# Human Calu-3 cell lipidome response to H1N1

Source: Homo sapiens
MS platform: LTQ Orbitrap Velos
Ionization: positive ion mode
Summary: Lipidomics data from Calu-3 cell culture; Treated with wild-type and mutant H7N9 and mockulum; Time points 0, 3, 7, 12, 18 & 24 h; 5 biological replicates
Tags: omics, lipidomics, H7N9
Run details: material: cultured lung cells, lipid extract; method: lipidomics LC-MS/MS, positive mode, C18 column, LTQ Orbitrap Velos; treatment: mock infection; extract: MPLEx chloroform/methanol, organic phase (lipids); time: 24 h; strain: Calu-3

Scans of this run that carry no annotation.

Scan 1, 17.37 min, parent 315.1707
m/z 117.0374 (I=999)
m/z 193.0762 (I=170)
m/z 297.1569 (I=130)
m/z 195.0618 (I=83)

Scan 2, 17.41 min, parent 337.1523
m/z 319.2910 (I=999)
m/z 301.2316 (I=215)
m/z 279.1662 (I=179)
m/z 320.2847 (I=143)
m/z 259.1433 (I=110)
m/z 295.2166 (I=100)
m/z 239.1799 (I=89)
m/z 205.0849 (I=76)
m/z 283.3501 (I=74)
m/z 245.2650 (I=72)
m/z 137.1425 (I=61)
m/z 197.1080 (I=59)
m/z 226.9190 (I=56)
m/z 209.0589 (I=54)
m/z 193.0778 (I=54)
m/z 264.3068 (I=53)
m/z 305.2276 (I=51)
m/z 293.2792 (I=48)
m/z 191.1019 (I=48)
m/z 235.1130 (I=47)
m/z 231.0970 (I=43)
m/z 202.9821 (I=43)

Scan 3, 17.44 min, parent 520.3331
m/z 184.0706 (I=999)
m/z 104.1057 (I=354)
m/z 113.0583 (I=105)
m/z 124.9982 (I=41)

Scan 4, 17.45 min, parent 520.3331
m/z 502.3652 (I=999)
m/z 503.3102 (I=468)
m/z 183.9949 (I=393)
m/z 461.7630 (I=48)
m/z 485.2121 (I=41)

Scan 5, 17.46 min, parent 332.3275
m/z 332.3268 (I=999)
m/z 119.0841 (I=639)
m/z 212.2344 (I=201)
m/z 214.2499 (I=28)
m/z 136.1103 (I=27)

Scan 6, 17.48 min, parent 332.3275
m/z 212.1842 (I=999)
m/z 119.0247 (I=666)
m/z 214.2387 (I=211)
m/z 315.2247 (I=78)
m/z 290.2838 (I=75)
m/z 314.3442 (I=52)

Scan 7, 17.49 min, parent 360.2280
m/z 320.8500 (I=999)
m/z 119.0841 (I=322)
m/z 330.8458 (I=194)
m/z 269.9620 (I=179)
m/z 319.8540 (I=117)
m/z 229.9214 (I=111)
m/z 318.8522 (I=67)
m/z 240.2634 (I=61)
m/z 271.9611 (I=59)
m/z 164.1403 (I=49)
m/z 117.0680 (I=46)
m/z 282.1212 (I=41)

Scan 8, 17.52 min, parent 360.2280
m/z 343.1885 (I=999)
m/z 342.0643 (I=893)
m/z 315.1606 (I=759)
m/z 325.1133 (I=466)
m/z 240.1316 (I=345)
m/z 323.9706 (I=195)
m/z 328.1104 (I=159)
m/z 164.2069 (I=154)
m/z 332.2835 (I=149)
m/z 240.9803 (I=124)
m/z 158.0346 (I=113)
m/z 316.2087 (I=106)
m/z 331.3345 (I=106)
m/z 205.0257 (I=97)
m/z 344.0144 (I=91)
m/z 242.0457 (I=91)
m/z 206.2024 (I=88)
m/z 119.1144 (I=87)
m/z 154.9204 (I=87)
m/z 248.1945 (I=84)
m/z 296.2994 (I=81)
m/z 219.0286 (I=73)

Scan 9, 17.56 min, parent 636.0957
m/z 618.9771 (I=999)
m/z 601.1080 (I=374)
m/z 617.8675 (I=50)

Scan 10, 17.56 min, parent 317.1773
m/z 118.0717 (I=999)
m/z 117.0684 (I=914)
m/z 119.0750 (I=316)
m/z 91.0532 (I=102)
m/z 92.0564 (I=89)

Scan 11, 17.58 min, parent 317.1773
m/z 118.0278 (I=999)
m/z 117.0122 (I=766)
m/z 299.0957 (I=435)
m/z 118.9855 (I=341)
m/z 195.0627 (I=210)
m/z 194.0454 (I=162)
m/z 197.0711 (I=95)
m/z 196.1573 (I=82)
m/z 193.0420 (I=63)
m/z 300.2083 (I=40)

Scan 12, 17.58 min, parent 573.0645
m/z 109.0634 (I=999)
m/z 184.0707 (I=720)
m/z 127.0735 (I=212)
m/z 167.9774 (I=194)
m/z 511.2119 (I=126)
m/z 185.9871 (I=107)
m/z 517.0358 (I=104)
m/z 573.0655 (I=82)
m/z 529.2180 (I=69)
m/z 124.9355 (I=66)
m/z 133.0833 (I=64)
m/z 95.0480 (I=50)
m/z 283.2601 (I=42)
